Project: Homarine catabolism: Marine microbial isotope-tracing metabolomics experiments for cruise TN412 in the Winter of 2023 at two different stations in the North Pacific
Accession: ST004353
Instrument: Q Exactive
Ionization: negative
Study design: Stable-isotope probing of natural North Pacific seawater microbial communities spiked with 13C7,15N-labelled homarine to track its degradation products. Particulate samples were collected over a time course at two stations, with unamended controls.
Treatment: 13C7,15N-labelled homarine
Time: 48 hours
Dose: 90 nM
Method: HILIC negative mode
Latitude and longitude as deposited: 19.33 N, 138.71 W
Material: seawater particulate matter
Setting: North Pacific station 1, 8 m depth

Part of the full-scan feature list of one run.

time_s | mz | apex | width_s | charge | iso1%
5 | 128.034 | 2.1e5 | 7 | - | -
5 | 135.043 | 9.5e4 | 4 | - | -
5 | 152.034 | 9.0e4 | 5 | - | -
6 | 378.886 | 2.0e5 | 9 | - | -
6 | 356.904 | 1.3e5 | 18 | - | -
6 | 115.003 | 1.3e5 | 8 | - | -
6 | 190.954 | 1.0e5 | 5 | - | -
6 | 84.990 | 9.4e4 | 6 | - | -
8 | 802.740 | 2.0e5 | 11 | - | -
8 | 560.316 | 1.6e5 | 14 | - | -
8 | 442.865 | 1.4e5 | 12 | - | -
8 | 101.988 | 5.3e4 | 21 | - | -
9 | 601.805 | 1.8e5 | 5 | - | -
9 | 696.775 | 1.5e5 | 8 | - | -
9 | 137.940 | 1.4e5 | 18 | - | -
9 | 754.083 | 2.0e5 | 3 | - | -
9 | 767.413 | 2.0e5 | 5 | - | -
9 | 674.797 | 1.4e5 | 6 | - | -
9 | 877.707 | 1.3e5 | 8 | - | -
9 | 114.935 | 1.2e5 | 9 | - | -
9 | 772.245 | 9.5e4 | 8 | - | -
10 | 666.281 | 1.8e5 | 9 | - | -
10 | 789.403 | 1.1e5 | 11 | - | -
12 | 686.778 | 8.9e4 | 6 | - | -
13 | 312.012 | 1.1e5 | 17 | - | -
13 | 760.752 | 1.0e5 | 11 | - | -
13 | 102.989 | 4.8e4 | 8 | - | -
14 | 61.027 | 9.0e4 | 17 | - | -
15 | 148.025 | 6.2e4 | 26 | - | -
16 | 377.983 | 1.1e5 | 13 | - | -
16 | 95.979 | 4.9e4 | 8 | - | -
16 | 80.916 | 4.7e4 | 6 | - | -
17 | 61.017 | 1.2e5 | 8 | - | -
18 | 124.001 | 1.2e5 | 29 | - | -
18 | 185.976 | 9.0e4 | 34 | - | -
19 | 154.087 | 6.4e4 | 9 | - | -
21 | 754.082 | 6.8e4 | 8 | - | -
22 | 129.091 | 6.7e4 | 26 | - | -
22 | 560.817 | 6.4e4 | 13 | - | -
24 | 157.012 | 4.8e4 | 9 | - | -
